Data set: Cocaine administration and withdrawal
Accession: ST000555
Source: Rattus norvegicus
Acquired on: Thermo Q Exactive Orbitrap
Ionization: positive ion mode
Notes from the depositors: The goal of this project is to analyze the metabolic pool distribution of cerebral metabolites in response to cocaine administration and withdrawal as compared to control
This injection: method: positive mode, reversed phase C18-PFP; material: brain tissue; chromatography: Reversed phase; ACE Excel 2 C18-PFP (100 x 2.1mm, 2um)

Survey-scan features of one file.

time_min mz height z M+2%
4.04 924.1 3.0e4 - -
4.05 959.3 1.0e5 1 -
4.05 980.7 4.7e4 - -
4.05 970.2 4.5e4 - -
4.05 973.4 4.0e4 - -
4.05 993.5 4.0e4 - -
4.05 972.4 3.9e4 - -
4.05 803.3 3.6e4 - -
4.05 599.4 1.4e5 - -
4.05 405.7 7.8e4 - -
4.05 591.2 4.7e4 - -
4.05 592.4 4.1e4 - -
4.05 863.0 3.4e4 - -
4.05 730.1 3.4e4 - -
4.05 582.4 3.2e4 - -
4.05 929.4 3.0e4 - -
4.06 851.4 4.2e4 - -
4.06 852.7 3.9e4 - -
4.06 963.9 3.4e4 - -
4.06 363.1 3.1e4 - -
4.07 916.8 6.8e4 1 19
4.07 764.3 5.7e4 - -
4.08 129.2 7.9e4 - -
4.08 815.9 4.7e4 - -
4.08 161.1 9.7e4 - -
4.08 300.2 5.1e4 - -
4.08 331.2 4.1e4 - -
4.09 420.4 9.0e4 1 -
4.09 612.8 5.7e4 - -
4.09 155.1 5.5e4 - -
4.09 975.1 5.0e4 - -
4.09 301.3 4.2e4 - -
4.09 422.1 3.8e4 - -
4.09 302.2 3.5e4 - -
4.10 95.9 1.4e5 - -
4.10 326.1 5.6e4 1 -
4.10 156.1 3.2e4 - -
4.10 304.0 3.0e4 - -
4.10 211.3 1.2e5 - -
4.10 194.3 9.2e4 - -
4.11 846.9 1.4e5 - -
4.11 170.2 4.1e4 - -
4.11 855.7 3.6e4 - -
4.12 643.6 1.3e5 1 -
4.12 847.9 1.3e5 1 -
4.12 909.7 7.8e4 1 -
4.12 858.5 5.3e4 - -
4.12 206.4 5.1e4 - -
4.12 756.4 5.1e4 1 -
4.12 437.0 4.2e4 - -
4.12 418.0 3.4e4 - -
4.12 825.9 3.4e4 - -
4.12 957.7 3.3e4 - -
4.12 295.1 3.1e4 - -
4.12 972.7 3.0e4 - -
4.12 922.9 3.0e4 - -
4.12 848.5 1.2e5 - -
4.12 750.7 9.7e4 1 -
4.12 913.9 7.2e4 1 -
4.12 913.1 6.0e4 - -
4.12 888.8 5.5e4 - -
4.12 888.3 5.3e4 - -
4.12 861.8 4.7e4 1 -
4.12 752.7 4.7e4 - -
4.12 845.2 3.9e4 - -
4.12 745.1 3.8e4 - -
4.12 865.6 3.5e4 1 -
4.12 935.5 3.5e4 - -
4.12 880.9 3.4e4 - -
4.12 822.4 3.2e4 - -
4.12 819.3 3.0e4 - -
4.13 745.5 1.3e5 1 -
4.13 996.5 6.5e4 1 -
4.13 930.0 5.9e4 1 -
4.13 915.6 5.9e4 - -
4.13 895.6 5.7e4 - -
4.13 921.4 5.5e4 - -
4.13 907.7 4.7e4 - -
4.13 994.3 4.6e4 - -
4.13 854.0 3.9e4 1 -
4.13 766.4 3.5e4 1 -
4.13 902.8 3.5e4 1 -
4.13 923.6 3.3e4 - -
4.13 939.6 3.3e4 - -
4.13 925.8 3.3e4 - -
4.13 899.3 3.2e4 - -
4.13 937.4 3.1e4 - -
4.13 911.8 3.0e4 - -
4.14 976.2 1.4e5 1 -
4.14 975.5 1.2e5 - -
4.14 989.2 1.0e5 1 -
4.14 981.5 1.0e5 1 -
4.14 879.2 5.3e4 - -
4.14 826.7 4.8e4 1 -
4.14 859.4 4.7e4 - -
4.14 251.2 4.0e4 - -
4.14 851.8 3.9e4 - -
4.14 834.7 3.8e4 - -
4.14 929.3 3.8e4 - -
4.14 820.3 3.7e4 - -
4.14 831.8 3.6e4 1 -
4.14 894.9 3.6e4 - -
4.14 937.8 3.3e4 - -
4.14 928.7 3.3e4 - -
4.14 657.6 3.0e4 - -
4.14 919.3 3.0e4 - -
4.15 988.8 6.9e4 1 -
4.15 666.1 5.8e4 - -
4.15 873.6 5.5e4 - -
4.15 438.4 3.8e4 - -
4.15 833.5 3.5e4 - -
4.15 432.7 3.1e4 - -
4.15 665.5 9.8e4 - -
4.15 894.4 8.8e4 - -
4.15 444.0 6.4e4 1 -
4.15 451.3 6.0e4 - -
4.15 658.4 4.9e4 - -
4.15 736.3 3.1e4 - -
4.15 347.2 3.0e4 - -
4.16 426.3 5.4e4 - -
4.16 346.2 4.4e4 - -
4.16 735.6 4.3e4 - -
4.17 464.2 6.9e4 - -
4.17 730.0 5.0e4 - -
4.17 206.9 4.1e4 - -
4.17 214.1 4.0e4 - -
4.17 687.5 1.3e5 1 -
4.17 458.8 7.9e4 - -
4.17 810.7 7.6e4 - -
4.17 447.3 4.5e4 1 -
4.18 995.9 1.1e5 - -
4.18 466.1 6.9e4 - -
4.18 224.2 6.1e4 - -
4.18 453.2 5.6e4 - -
4.18 459.9 4.0e4 1 -
4.18 896.4 4.0e4 1 -
4.19 883.7 3.3e4 - -
4.20 928.6 1.2e5 - -
4.20 813.5 1.0e5 - -
4.20 942.4 7.1e4 - -
4.20 823.8 6.2e4 1 -
4.20 828.1 5.8e4 1 -
4.20 826.3 4.9e4 - -
4.20 820.6 4.2e4 - -
4.20 893.3 3.8e4 - -
4.20 300.2 3.7e4 - -
4.20 852.7 3.6e4 - -
4.20 924.1 3.6e4 - -
4.20 817.5 3.2e4 - -
4.20 825.3 3.1e4 - -
4.20 694.4 3.0e4 1 -
4.20 927.9 1.2e5 - -
4.20 709.6 1.1e5 1 -
4.20 941.1 1.0e5 - -
4.20 827.4 7.5e4 - -
4.20 934.5 7.5e4 - -
4.20 806.8 6.2e4 - -
4.20 473.4 5.7e4 - -
4.20 461.9 4.7e4 - -
4.20 821.2 4.6e4 - -
4.20 943.0 4.4e4 - -
4.20 789.9 4.3e4 - -
4.20 947.0 4.2e4 - -
4.20 949.3 4.0e4 - -
4.20 860.3 3.7e4 1 -
4.20 875.8 3.6e4 - -
4.21 286.3 8.7e4 - -
4.21 287.3 5.2e4 - -
4.21 953.0 4.5e4 - -
4.21 878.2 4.3e4 - -
4.21 951.5 4.1e4 - -
4.21 846.8 3.9e4 1 -
4.21 700.8 3.1e4 - -
4.22 872.7 1.2e5 - -
4.22 864.1 1.2e5 - -
4.22 872.1 9.6e4 - -
4.22 883.2 4.6e4 - -
4.22 824.2 4.1e4 - -
4.22 946.0 3.9e4 - -
4.22 945.1 3.5e4 - -
4.22 821.6 3.3e4 - -
4.22 901.6 3.3e4 - -
4.22 963.4 3.2e4 - -
4.22 970.4 3.0e4 - -
4.22 938.2 1.3e5 - -
4.22 882.5 9.3e4 - -
4.22 937.4 8.5e4 - -
4.22 950.8 5.6e4 - -
4.22 294.3 5.3e4 - -
4.22 954.8 4.8e4 1 -
4.22 894.1 4.8e4 1 -
4.22 890.2 3.9e4 - -
4.22 712.9 3.9e4 - -
4.22 796.5 3.5e4 - -
4.22 957.3 3.5e4 1 -
4.22 331.2 3.5e4 - -
4.22 880.3 3.4e4 - -
4.22 494.4 3.3e4 - -
4.22 855.7 3.1e4 - -
4.22 359.4 3.1e4 - -
